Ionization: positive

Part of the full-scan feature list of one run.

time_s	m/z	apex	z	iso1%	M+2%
4	117.937	2.2e1	-	-	-
5	112.953	1.3e1	-	-	-
6	112.958	1.3e1	-	-	-
8	107.950	1.2e1	-	-	-
9	186.962	3.0e1	-	-	-
10	128.949	4.9e1	-	-	-
12	130.966	4.9e1	-	-	-
12	143.957	2.6e1	-	-	-
13	118.939	1.2e1	-	-	-
14	128.951	4.3e1	-	-	-
15	139.958	1.3e1	-	-	-
16	112.954	1.0e1	-	-	-
18	107.951	1.1e1	-	-	-
20	128.949	5.5e1	-	-	-
20	142.962	1.3e1	-	-	-
21	143.959	2.3e1	-	-	-
23	114.967	1.3e1	-	-	-
25	135.940	1.1e1	-	-	-
26	112.957	1.4e1	-	-	-
27	241.875	1.1e1	-	-	-
27	117.931	2.1e1	-	-	-
29	135.944	1.4e1	-	-	-
29	114.964	1.1e1	-	-	-
30	128.950	4.3e1	-	-	-
31	114.970	1.5e1	-	-	-
32	159.963	1.2e1	-	-	-
33	149.952	1.1e1	-	-	-
34	118.941	1.3e1	-	-	-
36	130.965	4.6e1	-	-	-
36	186.957	3.4e1	-	-	-
37	112.955	1.4e1	-	-	-
38	186.952	2.7e1	-	-	-
39	143.956	2.3e1	-	-	-
41	146.164	5.3e1	-	-	-
41	145.942	1.9e1	-	-	-
42	243.009	1.9e1	-	-	-
42	869.824	4.3e1	-	-	-
42	536.868	2.3e1	-	-	-
43	450.898	6.7e1	-	-	-
43	498.898	6.5e1	-	-	-
43	555.856	6.3e1	-	-	-
43	584.878	5.9e1	-	-	-
43	700.778	5.6e1	-	-	-
43	582.881	5.5e1	-	-	-
43	755.849	4.6e1	-	-	-
43	481.851	4.6e1	-	-	-
43	256.940	4.1e1	-	-	-
43	453.877	3.9e1	-	-	-
43	752.847	3.5e1	-	-	-
43	153.034	3.1e1	-	-	-
43	123.040	2.6e1	-	-	-
43	984.780	2.3e1	-	-	-
43	884.790	1.7e1	-	-	-
43	356.923	1.6e1	-	-	-
43	110.762	1.2e1	-	-	-
43	900.306	1.1e1	-	-	-
43	102.021	1.0e1	-	-	-
43	441.870	5.6e1	-	-	-
43	528.878	5.4e1	-	-	-
43	585.880	4.4e1	-	-	-
43	615.856	4.1e1	-	-	-
43	702.796	4.1e1	-	-	-
43	115.989	3.4e1	-	-	-
43	222.909	3.0e1	-	-	-
43	387.902	2.6e1	-	-	-
43	675.824	2.6e1	-	-	-
43	110.262	2.4e1	-	-	-
43	105.001	2.4e1	-	-	-
43	538.883	2.3e1	-	-	-
43	841.821	1.8e1	-	-	-
43	218.984	1.7e1	-	-	-
44	100.024	5.3e1	-	-	-
44	133.000	4.3e1	-	-	-
44	783.822	1.9e1	-	-	-
44	469.897	1.9e1	-	-	-
44	105.963	1.1e1	-	-	-
46	223.025	6.4e1	-	-	-
48	1468.262	4.1e1	-	-	-
48	189.157	3.8e1	-	-	-
50	105.109	6.0e1	-	-	-
50	166.914	3.9e1	-	-	-
50	446.750	6.7e1	-	-	-
50	133.060	6.4e1	-	-	-
51	176.890	3.1e1	-	-	-
51	131.052	5.7e1	-	-	-
53	204.870	2.7e1	-	-	-
56	366.109	4.8e1	-	-	-
56	109.026	6.3e1	-	-	-
56	1227.347	4.9e1	-	-	-
57	885.238	6.7e1	-	-	-
57	1578.471	5.7e1	2	146	-
57	279.045	5.2e1	-	-	-
57	1750.030	6.8e1	2	125	-
57	712.188	6.2e1	-	-	-
57	664.111	5.8e1	-	-	-
57	133.057	5.5e1	-	-	-
57	448.167	5.2e1	-	-	-
57	883.247	4.8e1	-	-	-
57	337.085	4.8e1	-	-	-
57	261.034	4.7e1	-	-	-
57	558.071	4.6e1	-	-	-
57	381.543	3.8e1	-	-	-
57	1580.459	3.2e1	-	-	-
57	1039.327	2.8e1	-	-	-
58	475.169	6.6e1	-	-	-
58	525.647	4.5e1	-	-	-
58	673.164	4.4e1	-	-	-
58	381.640	4.3e1	-	-	-
58	576.096	5.7e1	-	-	-
58	775.120	3.8e1	-	-	-
58	414.048	2.5e1	-	-	-
59	1201.218	6.6e1	-	-	-
59	1140.210	3.5e1	-	-	-
59	1241.195	1.9e1	-	-	-
59	396.029	7.1e1	-	-	-
59	455.006	5.3e1	-	-	-
59	837.132	5.2e1	-	-	-
59	518.995	3.8e1	-	-	-
59	1481.349	2.9e1	-	-	-
59	264.019	2.9e1	-	-	-
59	1582.296	2.7e1	-	-	-
60	643.152	6.0e1	-	-	-
60	553.047	3.3e1	-	-	-
60	210.939	2.0e1	-	-	-
60	509.025	1.9e1	-	-	-
60	486.037	1.5e1	-	-	-
60	381.530	1.1e1	-	-	-
60	275.990	5.7e1	-	-	-
61	368.007	2.0e1	-	-	-
62	116.072	1.9e1	-	-	-
62	119.087	1.0e1	-	-	-
62	396.035	6.5e1	-	-	-
62	543.113	4.6e1	-	-	-
62	397.045	2.1e1	-	-	-
62	486.026	1.5e1	-	-	-
62	435.006	1.4e1	-	-	-
63	138.055	1.2e1	-	-	-
63	277.022	6.8e1	-	-	-
63	433.014	3.0e1	-	-	-
63	348.069	1.7e1	-	-	-
64	141.958	1.7e1	-	-	-
64	205.953	1.3e1	-	-	-
65	365.107	6.1e1	-	-	-
65	322.078	3.2e1	-	-	-
65	543.123	6.6e1	-	-	-
65	396.029	4.9e1	-	-	-
66	739.153	1.9e1	-	-	-
66	113.963	1.6e1	-	-	-
66	576.087	1.4e1	-	-	-
66	545.127	1.2e1	-	-	-
67	109.025	1.1e1	-	-	-
67	495.006	2.8e1	-	-	-
67	322.962	2.4e1	-	-	-
67	133.057	1.9e1	-	-	-
68	127.036	3.5e1	-	-	-
68	643.144	2.8e1	-	-	-
68	230.985	1.0e1	-	-	-
69	490.181	2.6e1	-	-	-
69	305.024	1.0e1	-	-	-
70	363.004	2.1e1	-	-	-
70	275.990	4.7e1	-	-	-
71	397.046	2.0e1	-	-	-
71	102.058	1.1e1	-	-	-
72	130.966	1.5e1	-	-	-
72	141.959	3.5e1	-	-	-
72	202.951	1.0e1	-	-	-
73	175.117	1.9e1	-	-	-
74	515.108	1.5e1	-	-	-
74	382.083	7.2e1	-	-	-
74	514.124	5.3e1	-	-	-
75	396.027	4.3e1	-	-	-
75	277.101	5.9e1	-	-	-
75	495.012	2.8e1	-	-	-
76	603.070	1.2e1	-	-	-
76	145.966	1.0e1	-	-	-
77	143.034	2.5e1	-	-	-
77	125.024	1.8e1	-	-	-
77	439.023	1.2e1	-	-	-
77	460.201	6.4e1	-	-	-
78	128.953	1.6e1	-	-	-
78	317.959	1.3e1	-	-	-
78	308.087	4.6e1	-	-	-
78	112.047	3.2e1	-	-	-
78	170.003	1.7e1	-	-	-
78	115.037	1.6e1	-	-	-
78	109.027	1.1e1	-	-	-
79	277.024	6.0e1	-	-	-
79	243.984	2.0e1	-	-	-
79	134.043	1.9e1	-	-	-
79	113.025	3.6e1	-	-	-
80	175.109	1.5e1	-	-	-
80	124.037	4.8e1	-	-	-
80	141.014	2.9e1	-	-	-
80	222.063	2.6e1	-	-	-
80	127.035	2.3e1	-	-	-
81	127.040	2.6e1	-	-	-
81	263.020	2.1e1	-	-	-
81	141.958	4.1e1	-	-	-
81	134.040	1.5e1	-	-	-
82	158.961	2.3e1	-	-	-
